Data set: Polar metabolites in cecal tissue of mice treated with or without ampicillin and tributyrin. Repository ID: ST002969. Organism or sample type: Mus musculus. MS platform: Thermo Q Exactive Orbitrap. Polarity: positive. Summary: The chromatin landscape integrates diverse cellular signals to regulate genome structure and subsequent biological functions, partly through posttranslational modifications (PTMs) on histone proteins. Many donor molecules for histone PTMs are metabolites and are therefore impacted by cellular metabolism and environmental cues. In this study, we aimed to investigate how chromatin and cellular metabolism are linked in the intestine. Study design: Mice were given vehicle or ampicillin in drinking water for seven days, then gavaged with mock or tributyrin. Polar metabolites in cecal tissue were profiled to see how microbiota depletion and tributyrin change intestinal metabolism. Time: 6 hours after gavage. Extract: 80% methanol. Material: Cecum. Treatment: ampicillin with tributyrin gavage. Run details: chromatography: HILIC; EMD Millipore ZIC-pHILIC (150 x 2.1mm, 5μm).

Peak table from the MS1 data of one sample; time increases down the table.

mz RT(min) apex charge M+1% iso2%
235.092 12.40 5.9e4 - - -
218.129 12.40 5.8e4 - - -
388.190 12.43 7.2e5 1 22 5
204.098 12.43 3.2e5 - - -
163.133 12.43 2.3e5 1 12 -
289.139 12.43 1.0e5 - - -
214.083 12.43 1.0e5 - - -
158.117 12.43 9.2e4 - - -
351.203 12.43 7.6e4 - - -
100.050 12.43 6.0e4 - - -
838.165 12.43 6.4e4 1 34 13
154.050 12.46 2.8e5 - - -
208.118 12.46 2.7e5 - - -
112.076 12.46 1.7e5 - - -
260.124 12.46 1.3e5 - - -
78.956 12.46 1.1e5 - - -
129.102 12.46 9.7e4 - - -
167.093 12.49 5.9e5 - - -
182.092 12.49 4.6e5 1 11 -
213.064 12.49 3.5e5 - - -
197.090 12.49 2.4e5 - - -
194.102 12.53 4.2e5 - - -
216.098 12.53 3.6e5 - - -
276.196 12.53 2.9e5 1 25 -
72.977 12.53 1.7e5 - - -
172.072 12.53 1.5e5 - - -
284.134 12.53 9.3e4 - - -
90.977 12.53 7.1e4 - - -
160.901 12.53 6.0e4 - - -
467.251 12.53 4.9e5 1 25 4
175.071 12.56 2.2e5 - - -
189.123 12.56 1.5e5 - - -
261.048 12.56 1.2e5 - - -
158.045 12.56 1.0e5 - - -
245.074 12.56 8.0e4 - - -
223.092 12.56 7.1e4 - - -
173.092 12.59 7.2e5 1 8 -
167.093 12.59 5.9e5 - - -
144.927 12.59 1.2e5 - - -
202.107 12.59 1.1e5 - - -
228.196 12.59 8.7e4 - - -
188.092 12.62 5.3e5 1 8 -
202.068 12.62 1.1e5 - - -
422.106 12.62 9.4e4 - - -
172.097 12.62 7.1e4 - - -
62.982 12.62 5.8e4 - - -
239.139 12.66 6.0e5 - - -
252.144 12.66 1.6e5 - - -
81.045 12.66 1.4e5 - - -
218.113 12.66 1.1e5 - - -
128.953 12.66 1.1e5 - - -
155.010 12.66 9.3e4 - - -
92.070 12.66 6.4e4 - - -
223.081 12.66 6.0e4 - - -
238.074 12.66 5.9e4 - - -
105.067 12.66 5.7e4 - - -
144.982 12.69 4.7e5 1 6 -
279.048 12.69 3.3e5 - - -
233.107 12.69 1.7e5 - - -
315.158 12.69 1.0e5 - - -
406.132 12.69 9.2e4 - - -
365.105 12.69 8.5e4 - - -
298.097 12.69 8.4e4 - - -
345.188 12.69 7.6e4 - - -
381.079 12.69 7.4e4 - - -
378.133 12.69 7.3e4 - - -
176.092 12.69 7.2e4 - - -
226.180 12.69 7.2e4 - - -
246.134 12.69 5.7e4 - - -
263.074 12.72 6.3e5 1 11 -
229.118 12.72 4.5e5 - - -
102.128 12.72 3.6e5 - - -
172.133 12.72 3.4e5 - - -
147.076 12.72 3.1e5 - - -
180.087 12.72 2.8e5 - - -
305.084 12.72 1.7e5 - - -
220.118 12.72 1.7e5 - - -
241.155 12.72 1.1e5 - - -
100.039 12.72 1.1e5 - - -
209.069 12.72 8.8e4 - - -
240.142 12.72 8.2e4 - - -
338.342 12.72 7.1e4 - - -
106.075 12.72 7.0e4 - - -
219.026 12.72 7.0e4 - - -
142.086 12.72 6.5e4 - - -
236.073 12.72 6.5e4 - - -
256.165 12.72 6.4e4 - - -
277.095 12.72 5.7e4 - - -
554.149 12.73 2.0e5 1 20 8
74.071 12.75 2.7e5 - - -
321.058 12.75 1.3e5 - - -
150.058 12.75 1.0e5 - - -
538.175 12.76 3.8e5 1 23 5
162.076 12.79 1.9e5 - - -
120.065 12.79 1.7e5 - - -
203.053 12.79 1.6e5 - - -
203.139 12.79 1.5e5 - - -
114.055 12.79 1.3e5 - - -
235.080 12.79 1.0e5 - - -
244.129 12.82 3.8e5 1 17 -
